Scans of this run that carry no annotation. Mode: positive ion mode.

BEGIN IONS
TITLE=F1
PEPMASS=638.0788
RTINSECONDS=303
110.0709 999
120.0806 286
132.1010 307
167.0813 171
189.0859 272
209.0988 173
212.1015 238
217.0791 440
234.1258 181
238.1174 175
251.1484 249
308.1701 233
352.1618 184
467.1903 193
END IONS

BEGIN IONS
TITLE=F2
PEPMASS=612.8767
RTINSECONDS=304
102.0665 223
104.0568 244
111.0717 219
124.0802 248
129.1016 256
133.0857 999
144.0753 280
146.0917 238
155.0965 321
166.0904 396
177.1108 418
185.1655 219
221.1315 227
265.1141 290
END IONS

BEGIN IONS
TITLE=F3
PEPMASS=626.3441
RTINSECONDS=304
102.0661 98
110.0704 107
133.0850 184
145.0973 70
146.0942 57
155.0964 94
177.1115 103
393.9685 50
541.0056 119
559.0161 55
622.0250 76
623.0295 999
624.0309 289
626.3470 196
END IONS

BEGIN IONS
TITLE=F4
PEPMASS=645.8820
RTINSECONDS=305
102.0679 139
110.0710 193
129.1013 207
133.0851 999
144.0764 465
166.0886 387
171.1103 108
177.1120 981
188.1018 421
210.1153 155
212.1023 131
221.1357 382
375.1932 157
644.0057 102
END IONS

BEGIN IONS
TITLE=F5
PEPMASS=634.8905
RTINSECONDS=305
102.0664 271
110.0715 488
120.0795 273
133.0851 999
144.0750 277
146.0924 142
155.1003 251
166.0876 172
177.1110 687
189.0856 140
209.1384 178
212.1009 139
237.1275 130
308.1710 242
END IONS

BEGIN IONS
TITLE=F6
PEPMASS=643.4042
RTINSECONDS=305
110.0699 141
124.0809 159
129.1035 126
133.0859 999
144.0759 462
146.0941 122
155.0971 166
166.0897 296
177.1112 614
188.1013 112
199.1221 147
221.1381 196
567.3080 131
602.0204 181
END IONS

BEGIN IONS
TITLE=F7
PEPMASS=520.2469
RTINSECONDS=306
110.0704 367
120.0802 330
136.0753 723
166.0590 225
174.0938 251
192.1013 341
235.1172 632
236.1179 202
237.1229 999
238.1238 268
257.1342 300
265.1165 210
283.1410 297
400.1574 211
END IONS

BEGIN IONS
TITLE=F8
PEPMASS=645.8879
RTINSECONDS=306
102.0701 139
120.0818 155
124.0813 302
129.1018 127
133.0859 999
134.0900 132
144.0777 466
146.0950 139
166.0914 142
177.1128 853
188.1041 195
221.1400 217
639.3837 130
644.0161 360
END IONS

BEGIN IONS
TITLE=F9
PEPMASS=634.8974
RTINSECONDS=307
110.0724 350
120.0795 334
124.0794 250
133.0860 999
144.0765 260
157.1373 226
159.0991 262
177.1131 805
200.0743 236
212.1070 259
221.1371 290
258.1122 252
308.1792 315
571.3961 290
END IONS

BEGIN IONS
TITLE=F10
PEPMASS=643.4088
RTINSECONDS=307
102.0661 256
110.0719 321
129.1008 180
133.0868 999
144.0776 653
177.1130 309
188.1013 199
214.1631 192
221.1364 213
230.1163 203
237.1315 207
386.2052 178
538.0386 184
602.0264 555
END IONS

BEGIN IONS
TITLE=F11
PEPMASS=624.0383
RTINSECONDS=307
331.9562 15
351.9617 12
393.9734 28
413.9795 16
415.9758 15
455.9903 24
457.9858 12
475.9973 29
477.9925 52
540.0099 109
541.0128 14
558.0205 40
622.0350 999
624.0375 23
END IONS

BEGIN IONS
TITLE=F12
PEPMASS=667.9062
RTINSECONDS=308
102.0678 207
124.0802 147
133.0884 963
134.0896 124
144.0784 542
155.1020 168
166.0923 451
177.1151 863
178.1144 126
188.1049 530
210.1172 138
221.1419 350
622.0381 999
623.0396 144
END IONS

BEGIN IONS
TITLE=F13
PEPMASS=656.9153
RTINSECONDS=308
102.0696 227
117.0950 105
124.0827 123
129.1021 131
133.0874 999
144.0789 232
146.0960 156
155.0991 290
166.0922 267
177.1143 589
178.1150 131
188.1091 105
199.1252 135
221.1429 251
END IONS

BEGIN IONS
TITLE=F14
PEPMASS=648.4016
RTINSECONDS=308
102.0693 386
110.0729 99
111.0728 139
113.0607 98
124.0813 524
129.1071 159
133.0874 999
134.0887 137
146.0977 115
155.1014 118
166.0895 112
175.0973 182
177.1144 419
199.1299 102
END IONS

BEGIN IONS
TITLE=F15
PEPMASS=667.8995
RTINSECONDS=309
110.0721 183
120.0836 165
124.0824 145
129.1027 183
133.0866 868
134.0887 134
144.0766 150
155.0983 162
166.0907 228
177.1117 495
188.1041 144
221.1373 125
622.0313 999
623.0345 113
END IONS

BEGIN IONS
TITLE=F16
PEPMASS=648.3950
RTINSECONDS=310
110.0700 329
120.0822 290
129.1010 313
133.0858 999
142.0903 234
144.0763 459
155.0940 223
177.1126 508
212.1077 242
220.1163 264
227.1583 223
232.1296 311
529.3369 225
600.3011 223
END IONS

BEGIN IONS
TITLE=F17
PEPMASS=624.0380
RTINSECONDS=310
289.9454 11
331.9554 17
351.9622 12
393.9723 28
413.9783 19
415.9753 17
455.9885 29
475.9961 27
477.9908 41
540.0093 108
541.0118 14
558.0193 37
622.0337 999
624.0375 20
END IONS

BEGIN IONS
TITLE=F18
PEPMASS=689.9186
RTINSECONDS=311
102.0693 110
124.0813 118
129.1030 154
131.0724 104
133.0875 999
144.0786 364
166.0926 364
177.1142 594
188.1055 212
199.1264 102
210.1179 109
221.1427 166
254.1479 138
602.0288 141
END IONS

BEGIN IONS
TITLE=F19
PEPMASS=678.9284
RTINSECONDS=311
102.0692 117
110.0717 94
124.0806 198
133.0876 999
134.0897 94
143.1193 100
144.0788 257
146.0960 101
155.1012 181
161.1214 86
166.0895 97
175.0985 119
177.1136 968
221.1400 402
END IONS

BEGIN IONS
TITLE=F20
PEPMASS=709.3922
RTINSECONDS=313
110.0731 999
132.1049 748
133.0887 455
145.1000 350
166.0932 219
173.0958 412
177.1165 293
187.1487 376
217.0873 257
231.1752 221
241.0805 250
251.1559 275
268.1724 307
352.1721 219
END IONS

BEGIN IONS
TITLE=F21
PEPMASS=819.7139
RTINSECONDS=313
110.0742 226
129.1053 448
159.0945 314
166.0649 488
186.1279 177
209.1456 184
220.1135 293
237.1406 999
238.1420 174
350.2269 460
451.2786 218
529.3600 244
772.4492 570
773.4532 227
END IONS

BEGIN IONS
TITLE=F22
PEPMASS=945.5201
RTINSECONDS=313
101.0732 275
110.0741 277
129.1055 804
166.0881 265
172.1202 522
212.1078 291
217.1420 999
230.1210 331
245.1371 274
268.1724 383
674.8610 300
781.8986 447
782.4044 444
945.5161 472
END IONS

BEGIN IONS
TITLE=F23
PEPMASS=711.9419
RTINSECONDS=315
104.0550 460
110.0748 340
129.1055 999
133.0896 390
136.0805 432
149.0785 330
177.1164 453
187.1488 699
197.1340 303
201.1286 303
215.1450 349
260.1137 873
300.1246 316
373.1986 319
END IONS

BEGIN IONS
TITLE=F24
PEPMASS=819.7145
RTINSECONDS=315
110.0727 404
129.1055 509
136.0783 246
166.0643 317
186.1284 300
209.1443 338
217.1415 726
220.1121 291
227.1077 251
237.1409 999
238.1447 311
350.2281 395
451.2778 279
772.4522 409
END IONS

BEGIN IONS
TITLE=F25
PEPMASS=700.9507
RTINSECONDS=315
102.0721 293
104.0548 243
110.0744 408
120.0828 293
124.0835 418
129.1051 494
133.0894 999
155.1036 389
177.1174 574
186.1300 522
221.1438 270
260.1155 280
385.2842 282
492.2742 295
END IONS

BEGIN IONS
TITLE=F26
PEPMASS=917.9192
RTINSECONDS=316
129.1053 450
136.0786 221
166.0897 97
169.1007 89
172.1191 298
212.1074 121
217.1421 999
218.1444 110
223.1124 90
227.1076 106
230.1187 96
245.1374 183
297.1986 88
618.3304 86
END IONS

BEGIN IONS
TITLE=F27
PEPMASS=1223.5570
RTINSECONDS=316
129.1048 241
136.0783 78
155.0832 62
172.1184 244
212.1063 92
217.1415 999
218.1432 96
230.1186 80
245.1371 200
297.1976 95
324.1635 75
325.1949 93
612.3114 92
740.4077 134
END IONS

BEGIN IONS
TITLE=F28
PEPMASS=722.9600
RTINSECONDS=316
102.0701 150
110.0710 112
117.0914 108
124.0842 131
133.0884 999
136.0790 174
144.0796 261
146.0948 117
155.1017 258
166.0917 376
177.1156 850
210.1236 130
221.1424 246
265.1661 110
END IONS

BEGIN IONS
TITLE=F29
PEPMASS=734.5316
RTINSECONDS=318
120.0825 635
129.1044 999
133.0878 200
136.0785 706
166.0889 430
172.1176 595
199.1106 210
212.1064 328
215.1414 208
217.1410 909
223.1128 197
226.1227 312
227.1070 291
230.1162 230
END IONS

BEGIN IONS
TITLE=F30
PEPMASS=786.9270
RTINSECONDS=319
120.0827 322
129.1045 864
136.0779 710
166.0889 376
169.0994 177
172.1181 504
212.1068 261
215.1425 188
217.1406 999
223.1114 204
226.1227 199
227.1063 223
245.1375 171
325.1931 171
END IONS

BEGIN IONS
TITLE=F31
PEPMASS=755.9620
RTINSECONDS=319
117.0927 158
124.0839 196
129.1047 189
131.0748 155
133.0883 999
143.1196 170
144.0788 438
155.1004 155
166.0918 312
177.1156 827
188.1056 383
210.1207 198
221.1434 235
232.1306 334
END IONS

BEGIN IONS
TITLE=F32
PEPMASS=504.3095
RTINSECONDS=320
102.0680 329
111.0747 61
124.0835 143
133.0881 999
134.0948 62
144.0789 270
146.0980 101
155.1027 75
166.0932 81
175.0974 66
177.1152 274
178.1175 69
221.1416 88
349.1835 84
END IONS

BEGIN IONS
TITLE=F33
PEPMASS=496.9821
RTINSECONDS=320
102.0686 407
110.0700 220
115.0753 188
124.0826 234
133.0876 999
144.0781 300
177.1151 500
217.1303 195
219.1332 139
222.1458 169
308.1782 170
328.6636 151
379.2217 144
437.2383 218
END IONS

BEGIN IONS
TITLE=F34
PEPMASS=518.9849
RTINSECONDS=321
102.0692 220
124.0831 293
133.0880 999
139.0535 274
144.0789 539
146.0955 222
152.0627 149
155.1016 224
166.0921 389
177.1143 659
188.1077 154
221.1407 180
437.2418 198
481.2586 156
END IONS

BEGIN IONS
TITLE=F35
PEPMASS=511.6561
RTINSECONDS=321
102.0681 579
124.0837 425
131.0741 172
133.0877 999
134.0907 233
144.0775 385
146.0954 198
166.0950 175
177.1153 896
221.1415 284
265.1712 156
287.1500 145
419.2357 142
481.2617 169
END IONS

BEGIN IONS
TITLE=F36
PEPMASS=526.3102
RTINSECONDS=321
102.0702 285
124.0809 247
133.0883 999
144.0800 463
146.0968 149
155.0997 162
160.0465 174
166.0924 179
177.1147 550
188.1069 135
189.0452 166
221.1408 235
277.1040 126
437.2380 152
END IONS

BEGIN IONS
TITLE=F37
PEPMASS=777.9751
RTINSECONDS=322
120.0834 292
129.1046 840
133.0876 999
136.0775 425
144.0790 786
166.0925 382
177.1149 932
187.1445 427
188.1049 250
201.1265 293
212.1058 234
221.1399 326
223.1549 246
260.1107 454
END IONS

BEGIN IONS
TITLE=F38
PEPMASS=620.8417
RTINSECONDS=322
110.0731 235
120.0824 336
169.0995 120
280.1453 562
393.2308 152
393.9782 263
413.9838 153
415.9799 132
455.9946 244
476.0018 231
477.9976 391
540.0162 999
541.0175 120
558.0268 327
END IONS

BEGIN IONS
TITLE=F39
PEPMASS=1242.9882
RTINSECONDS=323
104.0548 170
238.1227 119
256.1333 122
292.0833 258
305.1040 370
357.1820 182
408.1145 237
431.1488 346
465.1374 999
466.1395 207
467.1346 154
485.2432 260
536.1755 462
537.1767 149
END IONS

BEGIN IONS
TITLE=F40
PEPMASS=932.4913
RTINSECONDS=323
104.0542 514
110.0726 375
120.0828 597
129.1044 727
136.0780 999
166.0887 457
185.0951 305
238.1228 304
292.0836 497
305.1037 532
329.1547 332
408.1147 425
431.1487 420
465.1372 859
END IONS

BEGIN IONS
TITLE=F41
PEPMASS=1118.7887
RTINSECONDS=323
104.0542 301
129.1042 281
136.0776 206
238.1236 199
256.1334 172
292.0825 363
305.1039 430
357.1832 143
408.1145 333
431.1491 325
465.1371 999
466.1395 244
485.2429 311
536.1754 402
END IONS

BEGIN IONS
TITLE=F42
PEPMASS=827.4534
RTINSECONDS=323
110.0729 315
120.0824 261
129.1040 231
136.0785 109
141.1047 131
209.1058 121
251.1544 149
280.1461 999
281.1468 196
365.2318 121
393.2306 399
394.2363 112
528.2523 112
824.9827 119
END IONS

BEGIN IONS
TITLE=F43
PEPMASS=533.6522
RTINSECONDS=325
102.0676 355
111.0724 57
124.0800 311
131.0690 56
133.0863 999
134.0915 98
144.0783 112
146.0973 109
152.0617 59
155.0990 55
175.0934 58
177.1127 367
188.0994 83
221.1397 115
END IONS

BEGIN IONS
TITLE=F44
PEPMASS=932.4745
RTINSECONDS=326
104.0527 409
110.0712 356
120.0805 621
129.1024 823
136.0756 999
166.0858 374
185.0915 278
238.1192 285
292.0771 443
305.0990 555
329.1488 291
431.1411 336
465.1280 895
485.2332 288
END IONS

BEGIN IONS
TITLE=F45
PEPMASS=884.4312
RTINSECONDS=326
203.0654 739
212.1028 482
247.1273 656
272.1610 430
308.1698 432
334.1608 655
447.2418 426
525.7364 999
526.2371 480
616.7878 508
625.7930 464
652.3068 828
768.3317 998
769.3329 483
END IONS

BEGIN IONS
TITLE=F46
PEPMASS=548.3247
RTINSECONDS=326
102.0674 310
124.0802 340
133.0854 999
134.0889 88
144.0761 447
146.0937 152
155.0982 239
166.0910 219
168.1055 95
175.0946 89
177.1117 746
188.1023 179
210.1129 122
221.1380 185
END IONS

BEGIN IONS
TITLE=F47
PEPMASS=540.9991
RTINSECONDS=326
102.0674 263
110.0712 121
124.0795 220
131.0739 89
133.0852 999
134.0866 88
144.0773 225
146.0910 108
155.0977 166
166.0880 173
168.1070 143
175.0964 129
177.1116 414
221.1387 192
END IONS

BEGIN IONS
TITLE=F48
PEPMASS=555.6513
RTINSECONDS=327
102.0669 292
117.0891 84
124.0800 228
133.0854 999
144.0765 416
146.0928 189
155.0995 91
166.0885 254
168.1044 111
175.0963 82
177.1109 549
188.1030 130
221.1383 238
437.2326 105
END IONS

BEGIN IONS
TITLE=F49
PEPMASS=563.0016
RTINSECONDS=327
102.0672 340
124.0799 305
133.0854 999
137.0593 213
144.0760 814
146.0916 180
155.0984 156
166.0889 282
177.1117 889
178.1149 146
188.1028 380
221.1381 346
243.1190 145
525.2885 149
END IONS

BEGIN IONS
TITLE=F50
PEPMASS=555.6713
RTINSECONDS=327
102.0673 381
124.0789 242
133.0851 999
134.0907 107
144.0773 410
146.0918 335
155.0985 199
166.0900 143
177.1122 642
188.1015 110
221.1371 320
265.1633 120
393.2087 121
437.2306 107
END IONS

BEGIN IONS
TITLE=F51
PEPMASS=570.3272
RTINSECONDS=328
102.0675 157
124.0803 103
133.0854 999
137.0639 151
138.0328 98
144.0766 528
146.0910 109
160.0442 133
166.0905 284
177.1120 751
188.1027 283
210.1152 96
221.1402 166
393.2078 101
END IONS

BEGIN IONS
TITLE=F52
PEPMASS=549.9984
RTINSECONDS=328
102.0665 473
111.0707 112
124.0797 280
133.0849 999
134.0875 130
144.0756 91
146.0912 303
155.0988 195
166.0902 86
175.0968 108
177.1121 364
178.1142 135
210.1187 114
222.1395 85
END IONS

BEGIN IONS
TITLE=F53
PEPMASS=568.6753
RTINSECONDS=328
102.0674 269
124.0804 185
133.0854 999
144.0767 413
146.0912 153
153.0816 108
155.0984 195
166.0899 542
177.1110 835
188.1030 222
196.0858 139
221.1372 241
349.1880 114
481.2696 114
END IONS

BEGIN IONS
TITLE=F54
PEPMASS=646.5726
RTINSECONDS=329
110.0705 348
120.0803 492
129.1018 334
130.0849 173
136.0751 999
147.1124 323
201.0867 174
209.1026 179
230.1498 227
248.1583 328
266.1241 233
337.1980 290
446.2587 445
594.2961 175
END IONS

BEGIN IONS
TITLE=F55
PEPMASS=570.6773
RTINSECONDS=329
102.0687 248
124.0804 278
131.0712 125
133.0853 999
134.0900 97
144.0770 329
146.0930 191
155.0985 102
166.0883 251
177.1114 621
188.1012 128
221.1366 130
309.1887 103
349.1827 97
END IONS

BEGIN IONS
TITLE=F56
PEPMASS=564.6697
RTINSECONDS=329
102.0671 612
117.0873 78
124.0799 372
131.0675 130
133.0854 999
134.0880 76
144.0799 95
146.0930 190
155.0980 167
177.1110 454
178.1131 62
221.1384 84
232.1299 62
481.2596 63
END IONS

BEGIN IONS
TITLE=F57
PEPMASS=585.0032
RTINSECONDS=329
102.0676 265
133.0853 999
138.0309 279
144.0758 956
157.1318 200
160.0440 226
166.0885 551
174.0719 235
177.1117 910
188.1021 494
210.1136 382
221.1369 223
254.1441 213
308.1699 220
END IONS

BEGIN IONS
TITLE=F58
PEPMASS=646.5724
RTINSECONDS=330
110.0714 851
120.0805 756
130.0859 369
136.0753 999
209.1029 364
248.1578 386
266.1241 293
280.1372 297
337.1975 359
349.2040 325
365.1907 287
436.2280 312
446.2591 662
622.2897 320
END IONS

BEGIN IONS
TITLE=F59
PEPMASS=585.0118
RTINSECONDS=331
102.0676 271
110.0713 237
124.0800 192
133.0850 999
134.0876 110
144.0749 210
146.0929 168
155.0968 151
166.0891 332
167.0813 104
177.1109 513
188.1032 177
212.1021 109
221.1367 137
END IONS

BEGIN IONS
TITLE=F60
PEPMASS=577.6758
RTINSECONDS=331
102.0666 345
124.0798 301
133.0852 999
134.0885 129
137.0606 72
144.0778 114
146.0930 181
155.0980 191
166.0885 162
168.1095 73
175.0984 63
177.1113 536
221.1369 110
419.2234 59
END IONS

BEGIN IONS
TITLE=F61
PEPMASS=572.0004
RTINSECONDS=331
102.0655 350
110.0691 239
120.0774 207
124.0811 480
133.0856 999
134.0890 193
144.0756 288
166.0908 247
168.1090 217
177.1102 989
188.1059 190
248.1014 259
393.2054 229
569.3187 209
END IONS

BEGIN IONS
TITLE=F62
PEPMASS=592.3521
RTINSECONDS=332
102.0679 403
110.0684 122
124.0793 223
133.0854 999
144.0762 275
146.0932 147
155.0994 211
166.0880 158
177.1115 534
188.1043 97
199.1194 87
210.1179 92
221.1375 125
232.1323 88
END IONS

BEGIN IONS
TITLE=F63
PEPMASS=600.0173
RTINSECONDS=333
102.0667 420
110.0718 108
124.0800 134
133.0851 999
144.0763 368
146.0934 150
155.0981 120
166.0901 194
177.1112 589
178.1149 130
188.1004 125
199.1298 100
209.1028 89
221.1387 197
END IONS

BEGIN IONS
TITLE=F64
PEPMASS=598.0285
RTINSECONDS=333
102.0677 332
110.0702 140
124.0806 162
129.1022 223
133.0845 999
144.0746 273
146.0918 142
166.0879 171
168.1066 175
177.1106 792
178.1150 160
188.1025 160
221.1374 253
286.1389 166
END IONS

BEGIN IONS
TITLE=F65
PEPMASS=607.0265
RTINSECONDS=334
102.0676 342
111.0731 138
124.0796 279
125.0819 122
133.0849 999
134.0892 136
137.0607 122
144.0755 419
146.0928 216
166.0883 323
177.1113 735
188.0997 151
221.1369 257
232.1328 119
END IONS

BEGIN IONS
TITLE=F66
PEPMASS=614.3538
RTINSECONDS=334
102.0667 159
124.0802 110
133.0854 999
144.0751 183
146.0921 167
155.0968 124
166.0897 309
177.1115 950
188.1039 116
199.1296 121
210.1130 146
221.1391 330
471.2697 109
614.3463 120
END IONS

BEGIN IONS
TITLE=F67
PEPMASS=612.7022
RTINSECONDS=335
102.0667 380
124.0793 264
133.0852 999
134.0872 105
144.0757 359
146.0916 225
155.0969 150
160.0476 83
166.0905 301
177.1117 553
178.1138 79
221.1380 90
232.1267 173
595.3090 83
END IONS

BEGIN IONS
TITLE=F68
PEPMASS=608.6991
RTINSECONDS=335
102.0661 999
111.0723 113
124.0803 382
129.1017 132
131.0696 141
133.0846 777
134.0867 231
144.0740 118
146.0936 290
155.0974 276
166.0867 111
168.1011 124
177.1112 546
221.1375 144
END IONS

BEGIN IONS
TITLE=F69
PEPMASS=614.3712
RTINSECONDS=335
102.0669 330
110.0711 277
124.0815 560
129.1008 275
133.0849 999
134.0895 206
144.0766 287
146.0952 370
155.0989 252
166.0944 200
177.1101 624
221.1378 208
232.1290 219
375.1952 169
END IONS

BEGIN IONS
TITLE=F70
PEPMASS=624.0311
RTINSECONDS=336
331.9520 17
351.9581 12
393.9707 25
413.9764 15
415.9714 14
455.9858 23
475.9918 27
477.9881 44
540.0038 117
541.0090 14
558.0137 36
622.0286 999
624.0315 19
END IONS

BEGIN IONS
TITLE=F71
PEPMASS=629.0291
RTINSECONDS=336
102.0656 222
124.0808 343
129.1023 149
133.0842 999
144.0758 734
146.0935 217
166.0880 428
175.0940 152
177.1113 606
188.1012 490
199.1266 144
210.1144 181
221.1368 220
393.2082 166
END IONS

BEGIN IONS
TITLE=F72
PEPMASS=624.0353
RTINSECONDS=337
331.9536 19
351.9587 14
393.9702 27
413.9747 20
415.9710 18
455.9845 26
475.9923 30
477.9876 52
540.0047 109
541.0052 11
558.0142 43
622.0292 999
624.0313 23
END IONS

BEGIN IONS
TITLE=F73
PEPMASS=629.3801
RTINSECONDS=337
102.0668 317
124.0803 305
133.0851 999
134.0886 128
144.0757 197
146.0936 155
147.0338 142
166.0914 241
177.1105 565
178.1135 125
188.1015 229
209.1032 147
221.1349 214
287.1452 122
END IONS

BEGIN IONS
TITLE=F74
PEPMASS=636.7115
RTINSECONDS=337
102.0673 508
124.0785 304
133.0850 999
144.0768 612
146.0934 458
155.0964 315
166.0886 408
177.1109 750
188.1028 588
201.1204 210
215.1326 198
221.1361 234
262.1233 252
309.1960 210
END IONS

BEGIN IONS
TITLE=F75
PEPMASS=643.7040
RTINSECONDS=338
102.0674 265
124.0807 185
133.0856 999
144.0761 534
146.0923 284
155.0965 325
166.0896 248
177.1113 888
188.1010 193
221.1367 245
254.1388 257
375.1946 190
391.1965 187
602.0201 216
END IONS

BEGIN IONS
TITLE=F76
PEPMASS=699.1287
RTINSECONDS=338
110.0708 865
120.0798 999
128.1056 441
129.1012 959
136.0746 393
169.0965 728
173.1280 987
187.1422 384
201.1216 602
209.1017 418
280.1389 483
298.1385 500
393.2212 458
476.2578 386
END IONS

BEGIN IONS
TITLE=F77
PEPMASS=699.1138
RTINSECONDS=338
110.0682 999
120.0776 485
141.0980 262
169.0921 336
173.1239 624
187.1384 281
201.1174 430
209.0979 333
280.1331 440
298.1337 315
365.2211 278
393.2147 400
494.2585 239
506.2939 382
END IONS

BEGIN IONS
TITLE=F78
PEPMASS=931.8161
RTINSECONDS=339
104.0491 410
110.0680 781
120.0781 999
129.0988 925
136.0727 399
166.0849 343
173.1226 327
201.1197 351
292.0721 328
305.0916 390
465.1173 511
593.3248 516
706.4058 557
931.8116 620
END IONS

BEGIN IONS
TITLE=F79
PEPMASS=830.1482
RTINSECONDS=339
120.0782 346
129.1005 242
136.0724 471
171.1440 999
185.0845 283
199.1385 840
213.0817 433
226.1508 420
284.1216 282
385.1721 220
471.3141 357
578.2930 305
628.8214 194
750.3278 204
END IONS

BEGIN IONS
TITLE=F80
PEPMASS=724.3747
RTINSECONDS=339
110.0684 999
120.0783 979
129.0984 639
169.0930 671
173.1238 918
201.1171 558
207.0925 647
209.0972 623
215.1375 507
280.1328 680
365.2185 780
393.2151 575
506.2940 531
593.3333 516
END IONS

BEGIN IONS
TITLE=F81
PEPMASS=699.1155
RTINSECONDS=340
110.0684 999
120.0780 907
128.1033 273
141.0976 253
159.1081 267
169.0924 424
173.1236 661
201.1180 376
209.0974 439
280.1336 463
298.1328 381
365.2202 254
393.2143 527
506.2927 256
END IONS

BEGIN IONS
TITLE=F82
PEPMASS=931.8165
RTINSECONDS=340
110.0694 532
120.0773 999
129.0990 587
136.0719 474
169.0928 448
187.1024 510
251.1419 431
296.1901 446
298.1317 510
465.1156 462
593.3260 967
706.4072 888
707.4068 455
931.8151 596
END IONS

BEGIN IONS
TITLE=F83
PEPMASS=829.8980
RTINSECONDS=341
120.0771 290
136.0718 999
169.0911 279
171.1446 606
199.1379 922
207.1051 250
213.0826 364
226.1509 242
246.1699 206
284.1176 322
407.1423 216
471.3141 282
578.7964 218
773.4096 305
END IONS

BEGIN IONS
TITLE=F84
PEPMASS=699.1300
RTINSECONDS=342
110.0712 999
120.0800 712
129.1016 292
141.1027 311
169.0972 527
173.1274 805
201.1222 728
209.1031 413
223.1533 331
280.1389 607
298.1390 403
365.2271 351
393.2238 582
506.3055 310
END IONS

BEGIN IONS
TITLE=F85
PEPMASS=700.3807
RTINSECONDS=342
110.0710 999
120.0798 779
141.1006 361
169.0949 526
173.1275 724
187.1424 281
201.1222 549
209.1030 487
280.1406 447
298.1400 442
365.2272 360
393.2225 582
494.2696 306
506.3051 370
END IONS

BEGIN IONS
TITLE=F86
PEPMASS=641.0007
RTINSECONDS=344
120.0856 176
129.1019 244
133.0833 181
144.0776 316
178.1126 186
203.0731 193
245.1367 181
420.7426 198
429.2455 179
528.7664 193
567.2902 176
582.3831 181
602.0171 999
603.0496 285
END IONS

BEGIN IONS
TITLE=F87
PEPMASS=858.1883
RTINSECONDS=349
110.0713 285
120.0794 322
129.1004 515
136.0750 999
166.0859 410
185.1645 722
213.1590 718
226.1553 246
240.1322 305
284.1244 236
305.0980 277
312.2279 535
465.1292 299
578.3104 271
END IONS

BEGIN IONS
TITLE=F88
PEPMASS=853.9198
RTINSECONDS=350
125.0706 298
129.0994 427
136.0754 999
137.0775 276
171.1479 985
185.1644 510
199.1442 868
213.1585 780
226.1521 424
246.1781 272
284.1339 474
312.2234 472
672.8168 298
673.3150 291
END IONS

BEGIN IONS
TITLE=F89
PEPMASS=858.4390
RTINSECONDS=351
120.0800 214
129.1019 251
136.0745 611
185.1638 999
213.0858 230
213.1582 965
214.1608 289
226.1537 376
235.1443 357
284.1245 245
312.2263 497
471.3282 225
578.3085 194
578.8114 175
END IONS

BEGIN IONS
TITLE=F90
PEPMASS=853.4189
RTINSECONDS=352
129.1033 298
136.0745 999
171.1480 658
185.1633 364
199.1452 525
200.1431 289
213.1572 305
253.1201 239
284.1424 243
471.3304 216
546.7596 217
672.8184 357
673.3187 294
754.3518 229
END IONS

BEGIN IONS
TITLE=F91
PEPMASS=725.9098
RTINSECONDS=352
110.0714 619
120.0800 390
129.1019 219
185.1628 999
209.1034 307
213.1584 423
215.1404 200
223.1558 427
261.1560 262
270.1385 216
280.1373 238
296.1937 204
298.1408 199
607.3527 423
END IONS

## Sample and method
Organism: Homo sapiens
MS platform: maXis
Preparation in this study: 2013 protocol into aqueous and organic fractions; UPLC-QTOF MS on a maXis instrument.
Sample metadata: material: gastrointestinal mucosal biopsy or stool; method: aqueous extract, maXis
Project: Human dataset
